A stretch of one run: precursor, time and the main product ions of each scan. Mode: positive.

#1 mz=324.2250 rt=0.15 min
324.2262 / 100 | 307.1795 / 16 | 279.1637 / 33 | 279.1589 / 75 | 279.1495 / 25 | 238.9060 / 16 | 205.0802 / 25 | 149.0232 / 16

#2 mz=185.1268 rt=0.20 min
185.1308 / 100 | 185.1231 / 100 | 157.1054 / 39 | 126.0906 / 20 | 125.0204 / 20 | 115.1262 / 20 | 113.0647 / 20 | 102.9676 / 39
81.0487 / 20 | 58.0715 / 20

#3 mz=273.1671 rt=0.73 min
273.1666 / 100 | 215.1328 / 5 | 215.0644 / 5 | 214.0875 / 5 | 213.1149 / 5 | 184.9053 / 5 | 181.0524 / 5 | 169.2072 / 5
169.1889 / 5 | 168.8050 / 5 | 163.1100 / 5 | 145.1147 / 5 | 59.0709 / 5 | 59.0590 / 5

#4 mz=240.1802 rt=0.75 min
240.1782 / 100 | 223.1514 / 39 | 180.9781 / 22 | 180.9724 / 22 | 147.1059 / 17 | 127.0871 / 22 | 127.0823 / 17 | 103.0793 / 17
103.0722 / 28 | 59.0556 / 17

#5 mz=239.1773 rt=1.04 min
239.1786 / 76 | 197.1039 / 49 | 180.9819 / 76 | 177.1101 / 49 | 155.0802 / 49 | 133.0861 / 100 | 89.0614 / 100

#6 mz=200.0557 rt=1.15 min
200.0589 / 39 | 200.0549 / 28 | 159.0362 / 22 | 159.0290 / 28 | 159.0183 / 11 | 159.0023 / 39 | 158.9987 / 28 | 158.9934 / 39
141.0471 / 11 | 140.0069 / 33 | 140.0019 / 78 | 98.9785 / 67 | 98.9756 / 100

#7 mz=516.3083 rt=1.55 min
516.3080 / 100 | 516.3016 / 74 | 498.3064 / 4 | 498.2780 / 4 | 471.8276 / 4 | 456.9455 / 4 | 454.8187 / 4 | 411.9874 / 4
411.9042 / 4 | 410.8325 / 4 | 375.8314 / 4 | 217.0433 / 4 | 184.0723 / 4

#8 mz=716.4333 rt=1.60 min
716.4420 / 89 | 716.4268 / 100 | 699.4128 / 7

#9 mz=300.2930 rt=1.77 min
300.2942 / 13 | 283.1788 / 52 | 283.1741 / 100 | 283.1693 / 48 | 133.0764 / 9 | 89.0575 / 9

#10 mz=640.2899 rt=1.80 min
640.2955 / 62 | 640.2849 / 100 | 582.2682 / 4 | 580.2618 / 8 | 104.1163 / 2 | 104.1019 / 2

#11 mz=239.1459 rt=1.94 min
239.1460 / 100 | 224.7627 / 4 | 222.1396 / 4 | 221.1615 / 4 | 221.1215 / 4 | 221.0774 / 4 | 221.0438 / 4 | 177.1065 / 7
133.0863 / 15 | 133.0830 / 22 | 127.0489 / 7 | 89.0603 / 15 | 89.0576 / 15

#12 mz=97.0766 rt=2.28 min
97.0788 / 100 | 97.0746 / 67 | 82.9618 / 3 | 79.0341 / 3 | 56.0537 / 6 | 56.0495 / 3 | 55.0428 / 3

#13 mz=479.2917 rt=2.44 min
479.2977 / 93 | 479.2853 / 100 | 461.2912 / 11 | 461.2700 / 11 | 419.1634 / 7 | 338.2687 / 14 | 59.0733 / 3

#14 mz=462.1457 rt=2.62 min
462.1437 / 100 | 445.1479 / 18 | 445.1270 / 68 | 445.1181 / 68 | 445.1062 / 55 | 429.0878 / 32 | 429.0703 / 18 | 341.0153 / 18
341.0048 / 14

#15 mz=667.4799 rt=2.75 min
667.4843 / 100 | 667.4733 / 61 | 59.0668 / 4

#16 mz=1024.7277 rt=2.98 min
1024.7357 / 100 | 1024.7267 / 67 | 1024.7130 / 88 | 994.9774 / 7 | 962.7443 / 3 | 104.1007 / 3

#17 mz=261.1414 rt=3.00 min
261.1385 / 100 | 244.2113 / 22 | 244.1252 / 11 | 240.9852 / 11 | 218.0901 / 11 | 207.1350 / 11 | 205.1066 / 11 | 201.1257 / 11
201.0275 / 11 | 200.9674 / 11 | 200.1171 / 11 | 199.0930 / 11 | 178.0727 / 11 | 177.0748 / 11 | 173.1337 / 11 | 173.0947 / 11
149.1009 / 11 | 113.0604 / 11 | 59.0679 / 11

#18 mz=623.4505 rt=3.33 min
623.4501 / 100 | 621.5078 / 13 | 579.1761 / 13 | 127.1427 / 7

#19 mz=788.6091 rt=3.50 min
788.6078 / 99 | 788.5999 / 100 | 773.9052 / 3 | 771.5762 / 7 | 766.5687 / 3 | 764.3210 / 3 | 577.4576 / 3

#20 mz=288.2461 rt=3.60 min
271.2690 / 66 | 271.2643 / 100 | 271.2597 / 55 | 271.2550 / 89 | 271.2480 / 22 | 85.0984 / 11

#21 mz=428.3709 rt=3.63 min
428.3762 / 100 | 428.3703 / 64 | 341.8736 / 4 | 327.2166 / 4 | 327.0786 / 4 | 320.0111 / 4 | 285.1962 / 4 | 266.0768 / 4
265.9039 / 4 | 210.1222 / 4 | 185.0877 / 4 | 88.1134 / 9 | 59.0622 / 9

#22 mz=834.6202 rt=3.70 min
834.6262 / 100 | 834.6181 / 74 | 226.2650 / 4

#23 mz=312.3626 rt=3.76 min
312.3636 / 100 | 312.3586 / 88 | 295.2667 / 15 | 295.2522 / 8 | 263.2380 / 23 | 263.2289 / 8 | 245.2363 / 8 | 245.2208 / 15
221.1906 / 8

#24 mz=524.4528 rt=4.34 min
524.4496 / 100 | 507.4441 / 21 | 507.4218 / 21 | 507.4027 / 13

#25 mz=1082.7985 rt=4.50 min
1082.7941 / 100 | 1080.1688 / 4 | 1079.5002 / 4 | 679.6152 / 4

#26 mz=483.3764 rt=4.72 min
483.3816 / 63 | 483.3723 / 100 | 475.3481 / 9 | 474.8707 / 15 | 474.8615 / 24 | 473.3909 / 9 | 466.3682 / 6 | 340.2166 / 6
89.0602 / 6

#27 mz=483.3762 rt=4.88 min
483.3760 / 100 | 474.8744 / 28 | 474.8620 / 81 | 474.8528 / 33 | 466.3505 / 9 | 341.3491 / 9 | 340.2040 / 14 | 283.1695 / 9
177.1140 / 9 | 113.1353 / 9 | 59.0622 / 9

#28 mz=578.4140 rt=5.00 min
578.4208 / 100 | 578.4139 / 83 | 534.9393 / 5 | 525.4009 / 5 | 520.3480 / 5 | 520.1611 / 5 | 519.1530 / 5 | 516.8345 / 5
506.1142 / 5 | 478.1245 / 5 | 474.8399 / 5 | 184.0762 / 5 | 104.1090 / 5

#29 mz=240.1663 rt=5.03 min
240.1651 / 100 | 223.1556 / 20 | 198.1169 / 39 | 180.9934 / 39 | 180.9706 / 39 | 155.1207 / 39 | 127.0887 / 80 | 59.0719 / 20

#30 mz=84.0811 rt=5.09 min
84.0836 / 100 | 84.0798 / 67 | 56.0514 / 4

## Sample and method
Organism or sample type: Homo sapiens
Preparation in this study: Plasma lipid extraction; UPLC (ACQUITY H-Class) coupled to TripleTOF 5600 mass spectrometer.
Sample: material: plasma; clinical group: healthy control
Study: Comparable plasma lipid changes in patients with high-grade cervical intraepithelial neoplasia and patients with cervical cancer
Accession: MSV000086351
